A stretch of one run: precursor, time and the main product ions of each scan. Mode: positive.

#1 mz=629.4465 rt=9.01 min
{"data": [[116.020,9],[155.147,10],[165.126,11],[259.170,10],[262.152,16],[275.199,14],[310.213,10],[315.156,11],[327.227,34],[328.234,20],[349.266,10],[359.220,10],[427.285,15],[496.348,11],[509.323,12],[511.333,13],[627.421,44],[629.439,100]]}

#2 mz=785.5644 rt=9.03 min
{"data": [[176.081,7],[177.091,24],[187.045,7],[217.120,10],[219.166,9],[257.133,7],[301.214,7],[317.173,7],[329.190,10],[329.219,8],[346.202,12],[379.229,7],[423.288,7],[498.289,7],[513.346,8],[661.459,8],[783.544,13],[785.556,100]]}

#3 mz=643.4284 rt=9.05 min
{"data": [[109.101,8],[183.116,8],[189.086,8],[197.136,8],[259.129,14],[391.145,8],[429.302,14],[430.295,15],[513.344,10],[529.345,10],[566.380,8],[610.409,10],[611.425,13],[639.401,8],[640.410,9],[640.441,15],[641.438,11],[643.419,100]]}

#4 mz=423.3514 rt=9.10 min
{"data": [[105.069,43],[145.099,41],[173.159,46],[177.165,51],[220.934,56],[236.061,45],[288.928,57],[295.186,84],[309.970,42],[313.207,100],[331.220,73],[332.368,52],[341.217,56],[355.806,41],[386.249,49],[398.270,55],[407.357,53],[408.502,44]]}

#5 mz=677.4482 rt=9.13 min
{"data": [[66.001,6],[193.087,8],[243.133,15],[319.186,6],[319.222,9],[326.222,10],[341.209,14],[445.288,9],[451.280,8],[477.299,19],[478.288,8],[489.338,7],[545.364,12],[546.348,7],[643.428,11],[646.409,8],[675.439,15],[677.439,100]]}

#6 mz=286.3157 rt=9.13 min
{"data": [[101.935,6],[116.110,10],[123.078,7],[163.054,6],[163.102,7],[171.115,6],[178.165,8],[207.204,7],[212.236,6],[213.191,8],[220.887,8],[223.135,8],[228.145,6],[257.232,6],[268.211,6],[284.293,13],[284.329,7],[286.314,100]]}

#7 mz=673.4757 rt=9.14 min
{"data": [[207.118,28],[243.135,100],[259.127,36],[286.218,50],[301.211,32],[312.301,28],[341.208,33],[342.207,35],[358.206,29],[477.298,68],[539.360,32],[541.391,28],[544.356,30],[545.358,44],[641.420,31],[643.438,67],[645.424,36],[659.411,31]]}

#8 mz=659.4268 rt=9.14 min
{"data": [[155.020,55],[189.089,79],[193.084,66],[208.142,58],[259.126,86],[261.112,58],[261.144,75],[262.187,50],[277.080,53],[345.196,48],[382.258,51],[429.300,100],[431.311,64],[457.320,69],[477.311,50],[529.351,51],[627.418,88],[657.427,59]]}

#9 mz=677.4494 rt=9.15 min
{"data": [[243.137,100],[244.138,18],[325.214,27],[341.208,49],[342.217,18],[343.188,19],[476.323,17],[477.296,43],[478.298,21],[519.343,21],[545.361,73],[546.364,30],[562.362,27],[643.427,30],[645.420,36],[659.425,32],[660.420,17],[675.425,24]]}

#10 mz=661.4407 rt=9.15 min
{"data": [[210.061,26],[217.116,31],[243.130,32],[259.132,41],[338.125,26],[357.219,36],[429.294,64],[430.300,54],[431.314,100],[432.316,38],[513.356,26],[527.331,34],[529.348,53],[531.365,30],[545.351,27],[632.941,25],[643.403,28],[659.417,45]]}

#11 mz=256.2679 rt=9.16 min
{"data": [[109.101,43],[121.101,42],[125.133,37],[133.956,36],[161.188,48],[167.145,37],[177.163,36],[179.083,36],[187.143,47],[191.185,69],[197.092,46],[197.914,40],[209.105,42],[209.188,100],[223.143,39],[238.146,46],[241.281,36],[254.183,36]]}

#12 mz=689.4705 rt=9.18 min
{"data": [[161.057,40],[245.117,26],[259.129,100],[261.110,57],[275.125,43],[385.233,23],[401.299,40],[431.271,23],[455.307,30],[497.361,35],[498.360,33],[540.377,26],[557.382,82],[558.387,68],[623.433,24],[671.442,24],[686.942,25],[687.435,35]]}

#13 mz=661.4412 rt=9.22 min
{"data": [[201.170,8],[223.054,8],[270.236,8],[291.119,10],[293.133,17],[349.262,11],[403.284,9],[410.077,9],[429.299,12],[431.308,16],[432.330,13],[474.328,14],[527.332,8],[529.348,10],[658.389,12],[658.468,18],[659.417,29],[661.434,100]]}

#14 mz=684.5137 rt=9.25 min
{"data": [[92.976,8],[135.113,7],[143.088,8],[161.057,8],[174.104,9],[191.073,13],[193.078,8],[214.143,9],[267.192,8],[373.281,7],[385.236,7],[431.319,10],[455.339,8],[457.331,100],[557.380,17],[639.417,10],[681.475,17],[682.490,9]]}

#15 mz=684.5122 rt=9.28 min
{"data": [[133.067,38],[151.115,35],[169.124,35],[193.084,45],[207.092,36],[282.195,34],[293.141,35],[316.245,33],[321.170,37],[341.175,33],[375.151,33],[385.237,100],[457.326,92],[494.564,38],[623.433,37],[655.454,38],[681.413,38],[682.473,39]]}

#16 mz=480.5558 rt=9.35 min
{"data": [[161.054,52],[173.093,51],[212.041,49],[231.214,68],[235.132,57],[247.159,63],[275.099,59],[314.230,52],[343.226,49],[348.976,61],[351.151,82],[353.231,100],[354.002,51],[385.232,80],[423.315,51],[443.319,65],[459.389,58],[475.537,53]]}

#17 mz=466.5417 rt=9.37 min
{"data": [[125.095,67],[189.881,67],[214.251,98],[242.283,86],[263.794,81],[270.200,81],[273.033,93],[274.070,88],[303.681,76],[305.209,67],[321.201,67],[356.110,81],[376.810,71],[379.810,83],[386.233,76],[391.346,100],[398.222,97],[463.875,74]]}

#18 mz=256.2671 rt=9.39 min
{"data": [[97.064,7],[103.075,6],[117.074,9],[120.989,7],[137.098,8],[144.037,10],[151.128,6],[154.075,6],[168.078,7],[203.048,8],[211.147,7],[228.139,7],[254.104,7],[254.246,6],[256.263,100]]}

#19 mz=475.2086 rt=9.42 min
{"data": [[105.071,10],[148.121,12],[157.101,11],[188.108,12],[203.105,10],[226.947,10],[305.157,11],[320.863,13],[363.252,12],[397.271,13],[398.267,10],[411.259,10],[419.281,10],[444.234,9],[457.357,9],[473.327,21],[473.367,11],[475.203,100]]}

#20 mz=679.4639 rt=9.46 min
{"data": [[109.066,7],[133.101,13],[151.037,10],[215.107,7],[229.119,11],[327.232,8],[359.213,8],[439.276,7],[477.351,9],[479.309,21],[548.377,7],[643.421,8],[645.445,7],[647.430,11],[649.434,8],[676.462,11],[677.440,40],[679.456,100]]}

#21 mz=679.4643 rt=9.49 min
{"data": [[139.039,19],[237.092,18],[243.135,37],[244.140,28],[245.120,19],[325.215,19],[341.206,51],[359.226,29],[385.246,19],[415.328,23],[479.314,40],[547.373,100],[548.378,31],[549.372,19],[629.406,20],[647.434,25],[661.438,23],[677.438,75]]}

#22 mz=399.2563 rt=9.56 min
{"data": [[143.033,8],[147.118,10],[159.126,9],[183.114,10],[189.122,10],[207.239,9],[225.164,10],[275.202,8],[283.166,9],[289.260,9],[302.064,11],[358.323,9],[379.330,12],[383.329,22],[389.942,11],[397.344,8],[397.453,9],[399.252,100]]}

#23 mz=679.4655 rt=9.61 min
{"data": [[243.134,10],[325.180,4],[327.223,4],[341.214,7],[342.217,3],[479.312,15],[496.313,3],[521.372,3],[546.383,4],[547.372,13],[548.383,4],[564.382,5],[573.377,3],[603.433,3],[643.432,3],[645.452,7],[677.447,8],[679.456,100]]}

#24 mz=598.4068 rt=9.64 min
{"data": [[145.094,43],[161.054,44],[161.106,47],[239.094,44],[249.156,45],[262.918,59],[291.232,50],[295.195,51],[298.164,42],[306.113,43],[343.221,60],[437.227,43],[461.272,59],[576.389,72],[588.893,46],[595.424,45],[596.380,47],[596.432,100]]}

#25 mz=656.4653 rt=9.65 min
{"data": [[134.108,30],[139.114,28],[159.075,30],[193.020,29],[229.126,28],[235.120,32],[238.098,33],[293.151,32],[301.182,29],[495.305,30],[497.362,100],[606.429,33],[620.405,34],[621.446,37],[621.918,38],[623.433,38],[624.428,43],[656.457,59]]}

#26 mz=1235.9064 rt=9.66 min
{"data": [[360.258,5],[377.266,4],[497.358,38],[498.362,16],[597.408,12],[629.439,100],[630.440,49],[631.438,12]]}

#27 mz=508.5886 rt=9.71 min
{"data": [[133.103,67],[143.081,69],[170.969,67],[173.154,100],[192.865,79],[197.022,74],[197.083,84],[226.947,69],[235.138,95],[290.988,81],[315.145,78],[320.171,71],[353.224,74],[372.196,78],[395.281,84],[485.804,90],[488.466,69],[505.336,69]]}

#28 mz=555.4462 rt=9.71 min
{"data": [[119.083,55],[133.105,56],[145.066,57],[173.131,50],[181.099,59],[191.172,52],[198.118,51],[200.149,55],[211.037,58],[261.108,50],[280.156,53],[283.214,55],[286.760,67],[310.306,50],[494.395,50],[544.376,51],[553.368,69],[553.878,100]]}

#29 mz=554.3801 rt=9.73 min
{"data": [[105.067,8],[158.108,8],[158.960,9],[173.139,10],[175.113,14],[201.161,9],[223.143,9],[238.904,8],[257.148,8],[277.182,8],[297.234,8],[301.211,12],[466.253,9],[471.908,9],[543.870,8],[551.891,12],[552.359,11],[554.372,100]]}

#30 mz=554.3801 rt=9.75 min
{"data": [[147.120,7],[149.099,6],[173.136,11],[177.110,6],[197.125,9],[201.127,6],[223.164,6],[226.954,6],[360.333,8],[409.263,6],[521.375,7],[524.287,6],[543.398,7],[551.354,8],[551.627,13],[551.832,7],[552.398,14],[554.372,100]]}

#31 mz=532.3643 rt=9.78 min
{"data": [[144.077,5],[173.149,5],[178.136,4],[195.124,4],[223.149,6],[236.939,5],[237.157,5],[259.167,9],[277.179,7],[303.230,4],[305.237,5],[377.200,5],[395.229,5],[469.817,5],[529.389,7],[529.884,6],[530.544,5],[532.357,100]]}

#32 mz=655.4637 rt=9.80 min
{"data": [[243.134,6],[244.139,4],[341.209,12],[455.314,10],[465.213,4],[523.373,9],[537.392,5],[539.395,4],[541.370,4],[605.408,6],[621.453,6],[622.453,3],[623.424,4],[637.438,6],[652.428,4],[653.366,4],[653.435,5],[655.454,100]]}

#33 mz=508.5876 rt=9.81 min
{"data": [[192.037,6],[224.138,6],[226.962,8],[229.159,7],[266.272,6],[277.232,8],[300.002,5],[323.721,6],[329.253,7],[367.318,6],[432.778,7],[437.348,7],[463.357,7],[468.990,6],[469.305,7],[486.335,6],[506.562,7],[508.581,100]]}

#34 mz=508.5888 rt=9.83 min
{"data": [[143.083,64],[144.073,77],[177.163,67],[180.113,78],[200.096,67],[241.130,72],[254.279,70],[257.302,95],[308.899,100],[336.254,94],[352.163,75],[354.760,77],[360.171,70],[375.896,61],[465.325,61],[492.520,62],[505.391,64],[506.563,64]]}

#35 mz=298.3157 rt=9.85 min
{"data": [[85.040,38],[125.095,34],[158.962,38],[184.890,30],[200.093,47],[207.032,39],[215.177,31],[221.117,32],[229.207,30],[243.040,29],[251.086,28],[257.247,100],[267.162,41],[295.692,45],[296.171,32]]}

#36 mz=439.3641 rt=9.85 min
{"data": [[121.105,37],[123.117,34],[125.097,36],[131.088,34],[133.069,33],[145.102,39],[147.117,35],[163.152,34],[175.157,40],[183.068,37],[187.142,35],[191.177,52],[203.138,35],[233.192,54],[301.210,52],[326.257,59],[437.234,100],[437.281,37]]}

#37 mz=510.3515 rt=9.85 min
{"data": [[131.104,5],[135.048,6],[210.113,6],[223.069,6],[256.300,6],[303.119,5],[307.895,6],[373.222,6],[383.021,7],[397.226,5],[404.797,5],[420.385,7],[431.313,5],[470.815,5],[507.319,7],[508.327,8],[508.581,100],[510.347,49]]}

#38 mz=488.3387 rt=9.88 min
{"data": [[146.999,58],[155.030,58],[163.007,53],[216.947,48],[219.101,58],[226.944,51],[232.130,77],[234.199,53],[253.152,57],[309.175,51],[371.291,49],[446.303,48],[453.331,58],[477.349,56],[485.358,100],[485.795,70],[486.359,56],[486.455,57]]}

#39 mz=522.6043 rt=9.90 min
{"data": [[129.070,2],[184.889,3],[193.117,2],[204.907,2],[270.313,4],[271.201,2],[271.315,3],[307.293,2],[320.865,2],[329.233,2],[381.297,2],[459.155,2],[488.325,2],[500.080,2],[505.336,2],[518.317,2],[520.585,3],[522.597,100]]}

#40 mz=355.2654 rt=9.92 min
{"data": [[134.104,4],[161.133,9],[186.123,6],[187.061,4],[195.121,4],[214.084,5],[246.131,5],[275.198,5],[276.160,4],[277.136,4],[278.191,4],[288.922,4],[307.086,4],[313.298,4],[331.298,6],[353.165,7],[353.242,7],[355.261,100]]}

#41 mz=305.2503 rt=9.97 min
{"data": [[147.122,61],[151.076,67],[177.165,64],[180.976,69],[186.128,62],[197.027,100],[208.041,59],[216.882,75],[230.861,72],[238.916,58],[247.134,78],[293.176,61],[303.141,83],[303.221,69]]}

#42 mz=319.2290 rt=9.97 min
{"data": [[150.978,45],[169.948,60],[182.893,51],[191.180,53],[250.915,54],[252.870,55],[261.181,49],[269.094,50],[277.179,65],[300.208,56],[301.151,45],[302.235,100],[317.169,55],[317.204,91]]}

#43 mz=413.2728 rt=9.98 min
{"data": [[94.065,29],[99.081,36],[121.100,35],[123.084,30],[143.083,30],[186.218,43],[234.056,34],[241.197,38],[263.121,38],[265.963,33],[270.189,30],[277.908,38],[320.103,44],[367.092,30],[397.352,30],[410.473,61],[411.350,33],[411.476,100]]}

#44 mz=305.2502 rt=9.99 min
{"data": [[119.090,98],[123.113,66],[235.135,95],[238.910,68],[247.137,79],[294.188,100],[303.154,71],[303.223,88]]}

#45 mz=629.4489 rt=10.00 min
{"data": [[137.057,30],[137.121,37],[243.139,43],[245.114,35],[259.127,57],[261.151,36],[330.220,38],[341.205,32],[342.202,30],[357.198,48],[425.308,30],[429.304,100],[430.305,75],[497.362,90],[515.317,30],[563.335,34],[595.424,51],[597.419,66]]}

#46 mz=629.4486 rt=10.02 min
{"data": [[137.098,31],[193.158,31],[226.948,39],[243.136,40],[259.165,33],[341.204,39],[359.211,43],[424.881,44],[429.297,100],[430.302,49],[443.373,35],[497.367,48],[498.372,53],[537.400,34],[593.412,35],[596.447,44],[597.409,42],[627.419,77]]}

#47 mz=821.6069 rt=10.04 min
{"data": [[160.083,58],[161.059,67],[209.078,74],[233.155,55],[249.134,54],[275.131,73],[303.153,56],[318.282,72],[429.311,68],[446.324,60],[466.535,54],[482.305,56],[684.456,60],[719.373,56],[775.538,76],[776.364,81],[778.331,60],[819.557,100]]}

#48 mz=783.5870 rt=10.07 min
{"data": [[301.139,5],[393.297,100],[394.299,22],[413.265,51],[414.267,9]]}

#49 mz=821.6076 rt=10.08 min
{"data": [[429.240,100],[430.244,44],[430.914,5],[431.239,14]]}

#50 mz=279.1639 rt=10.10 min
{"data": [[99.909,5],[133.098,7],[149.024,100],[150.025,16],[151.023,7],[153.029,11],[160.989,6],[167.075,6],[187.102,7],[203.991,8],[204.978,5],[206.975,5],[222.938,6],[246.008,7],[247.003,6],[277.144,6],[277.175,12]]}

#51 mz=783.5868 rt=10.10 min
{"data": [[301.136,4],[393.297,100],[394.299,33],[395.302,5],[413.266,52],[414.268,13]]}

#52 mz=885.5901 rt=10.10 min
{"data": [[413.266,29],[414.268,8],[494.564,19],[495.300,100],[495.569,7],[496.302,27]]}

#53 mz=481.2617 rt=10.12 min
{"data": [[413.265,100],[414.268,32],[415.269,8],[481.263,10]]}

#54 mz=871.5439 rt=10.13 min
{"data": [[301.140,10],[302.139,4],[413.266,100],[414.269,36],[415.265,8],[480.549,26],[481.252,12],[481.555,12],[803.540,6],[804.548,4]]}

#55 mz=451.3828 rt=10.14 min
{"data": [[413.265,100],[414.268,20]]}

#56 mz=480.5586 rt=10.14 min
{"data": [[301.145,5],[413.263,100],[414.270,18]]}

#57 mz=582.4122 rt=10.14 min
{"data": [[107.085,35],[152.982,33],[193.191,35],[214.156,38],[239.097,37],[243.183,68],[254.282,36],[268.139,39],[281.186,34],[297.906,34],[344.914,37],[413.265,100],[451.385,42],[486.334,39],[489.794,33],[540.232,34],[560.380,34],[571.406,34]]}

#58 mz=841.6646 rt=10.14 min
{"data": [[122.907,12],[135.124,10],[151.088,9],[175.079,9],[213.065,11],[226.950,39],[241.160,9],[264.129,11],[320.869,10],[373.168,10],[413.266,100],[414.271,38],[430.904,11],[451.374,86],[452.377,38],[454.297,10],[455.309,10],[770.865,10]]}

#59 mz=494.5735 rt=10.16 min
{"data": [[149.057,14],[226.949,60],[237.028,12],[270.314,14],[288.920,18],[302.894,14],[305.908,14],[362.926,16],[378.821,14],[413.265,100],[414.268,34],[414.331,14],[415.272,15],[416.269,18],[449.842,13],[453.782,18],[464.282,14],[492.546,43]]}

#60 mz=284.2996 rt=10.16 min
{"data": [[123.121,56],[147.137,59],[151.154,68],[167.144,76],[169.010,75],[181.172,60],[219.989,90],[220.220,74],[220.996,65],[221.984,95],[237.230,100],[260.025,61],[260.160,58],[261.024,63],[267.032,76],[273.872,73],[280.106,64],[282.124,76]]}

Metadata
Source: Cyanobacteria
MS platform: maXis
Preparation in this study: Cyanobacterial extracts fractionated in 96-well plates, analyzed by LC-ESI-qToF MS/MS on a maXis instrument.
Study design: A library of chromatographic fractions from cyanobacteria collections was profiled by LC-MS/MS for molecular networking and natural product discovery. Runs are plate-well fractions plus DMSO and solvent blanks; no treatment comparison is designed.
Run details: method: LC-ESI-qToF MS/MS, maXis
Title: Cyanobacteria
Accession: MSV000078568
